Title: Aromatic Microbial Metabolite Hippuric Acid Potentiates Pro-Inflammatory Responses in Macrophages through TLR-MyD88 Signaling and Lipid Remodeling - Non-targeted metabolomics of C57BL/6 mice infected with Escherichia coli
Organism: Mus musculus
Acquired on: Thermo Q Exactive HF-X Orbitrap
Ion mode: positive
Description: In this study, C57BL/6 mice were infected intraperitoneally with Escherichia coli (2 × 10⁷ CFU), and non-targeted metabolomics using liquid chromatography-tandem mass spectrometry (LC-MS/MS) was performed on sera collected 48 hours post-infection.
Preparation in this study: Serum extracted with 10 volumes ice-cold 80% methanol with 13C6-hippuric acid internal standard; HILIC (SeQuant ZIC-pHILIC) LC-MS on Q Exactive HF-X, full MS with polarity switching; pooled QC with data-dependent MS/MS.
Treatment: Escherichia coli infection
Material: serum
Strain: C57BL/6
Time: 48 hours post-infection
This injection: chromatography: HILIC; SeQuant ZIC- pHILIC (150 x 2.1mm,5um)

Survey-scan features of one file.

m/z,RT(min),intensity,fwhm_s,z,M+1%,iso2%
141.1139,1.11,5.0e6,6,-,-,-
104.1073,1.11,3.6e6,28,-,-,-
168.1235,1.13,5.5e6,10,-,-,-
122.0816,1.13,1.9e6,15,-,-,-
328.2005,1.22,1.0e6,7,3,44,-
530.3018,1.22,9.9e5,8,1,27,-
576.4994,1.22,3.4e5,6,-,-,-
323.5287,1.22,2.9e5,6,-,-,-
578.5154,1.22,2.6e5,6,-,-,-
350.2075,1.24,4.3e6,8,2,31,-
706.3925,1.24,2.7e6,8,1,39,9
290.1898,1.24,2.0e6,8,3,48,-
263.0086,1.24,8.0e5,8,-,-,-
379.2101,1.24,6.8e5,7,2,46,-
288.6888,1.24,5.7e5,4,-,-,-
260.9929,1.24,5.6e5,9,-,-,-
412.3065,1.24,5.5e5,7,2,70,-
680.3765,1.24,4.7e5,15,-,-,-
633.3034,1.24,4.5e5,11,1,43,-
422.5930,1.24,4.4e5,7,3,80,-
426.3221,1.24,4.2e5,7,-,-,-
475.2980,1.24,4.0e5,6,-,-,-
491.2931,1.24,3.7e5,6,-,-,-
372.2024,1.24,3.2e5,6,-,-,-
561.4891,1.24,3.0e5,7,-,-,-
359.4833,1.24,2.7e5,6,-,-,-
704.3768,1.24,2.7e5,6,-,-,-
515.2908,1.26,3.4e6,8,1,26,-
434.7810,1.26,3.0e6,8,2,56,-
352.2982,1.26,2.6e6,7,1,19,-
82.9895,1.26,1.6e6,8,-,-,-
491.7969,1.26,1.1e6,9,2,55,-
384.5827,1.26,9.8e5,7,3,65,-
722.3873,1.26,8.2e5,8,1,40,-
532.3175,1.26,7.4e5,7,-,-,-
397.1250,1.26,7.2e5,7,-,-,-
343.1997,1.26,7.0e5,8,-,-,-
365.2131,1.26,6.9e5,7,2,48,-
540.4269,1.26,5.3e5,8,-,-,-
404.3166,1.26,4.4e5,7,-,-,-
463.7837,1.26,4.1e5,6,-,-,-
576.3704,1.26,3.9e5,7,2,56,-
416.2683,1.26,3.9e5,4,-,-,-
478.9756,1.26,3.5e5,4,-,-,-
370.3323,1.26,3.3e5,4,-,-,-
356.3165,1.26,3.1e5,4,-,-,-
544.2513,1.26,2.9e5,4,-,-,-
447.3477,1.26,2.7e5,10,-,-,-
466.3901,1.26,2.6e5,6,-,-,-
460.2946,1.26,2.6e5,4,-,-,-
627.5360,1.28,4.2e6,7,1,49,10
346.2747,1.28,2.9e6,7,1,24,-
425.1562,1.28,2.1e6,8,1,23,-
481.2190,1.28,1.1e6,7,-,-,-
231.0618,1.28,1.1e6,9,-,-,-
322.1944,1.28,9.0e5,9,2,36,-
474.2343,1.28,8.9e5,7,-,-,-
599.5048,1.28,8.7e5,8,1,41,-
351.2900,1.28,6.6e5,8,-,-,-
259.0931,1.28,6.5e5,9,-,-,-
625.5202,1.28,6.0e5,6,-,-,-
542.2720,1.28,5.9e5,6,-,-,-
298.2748,1.28,5.8e5,6,-,-,-
540.2927,1.28,5.5e5,7,-,-,-
558.2670,1.28,4.8e5,6,-,-,-
416.7587,1.28,4.5e5,6,-,-,-
253.1076,1.28,4.0e5,7,-,-,-
430.3325,1.28,4.0e5,6,-,-,-
438.3255,1.28,4.0e5,6,-,-,-
699.4070,1.28,3.6e5,4,-,-,-
124.0163,1.28,3.5e5,7,-,-,-
385.3320,1.28,3.2e5,6,-,-,-
322.2747,1.28,3.0e5,6,-,-,-
320.2590,1.30,4.5e6,6,1,23,-
309.2218,1.30,4.0e6,7,1,25,-
338.2695,1.30,3.9e6,6,1,20,-
331.2636,1.30,3.9e6,6,1,18,-
105.0702,1.30,3.7e6,7,-,-,-
344.2591,1.30,3.0e6,7,1,23,-
133.1016,1.30,2.7e6,7,-,-,-
261.1855,1.30,2.6e6,7,1,19,-
131.0859,1.30,2.5e6,7,-,-,-
247.1698,1.30,2.4e6,7,1,17,-
346.1689,1.30,2.3e6,7,-,-,-
161.1329,1.30,2.2e6,7,-,-,-
283.2062,1.30,2.0e6,7,-,-,-
117.0702,1.30,2.0e6,7,-,-,-
118.0655,1.30,1.9e6,9,-,-,-
237.1854,1.30,1.9e6,7,-,-,-
159.1173,1.30,1.9e6,7,-,-,-
267.2113,1.30,1.9e6,6,1,18,-
207.1385,1.30,1.8e6,7,-,-,-
163.1485,1.30,1.8e6,7,-,-,-
145.1016,1.30,1.7e6,7,-,-,-
585.3756,1.30,1.7e6,8,1,42,-
221.1542,1.30,1.6e6,7,-,-,-
325.2169,1.30,1.6e6,7,-,-,-
219.1385,1.30,1.6e6,6,-,-,-
161.0965,1.30,1.5e6,7,-,-,-
175.1486,1.30,1.5e6,7,-,-,-
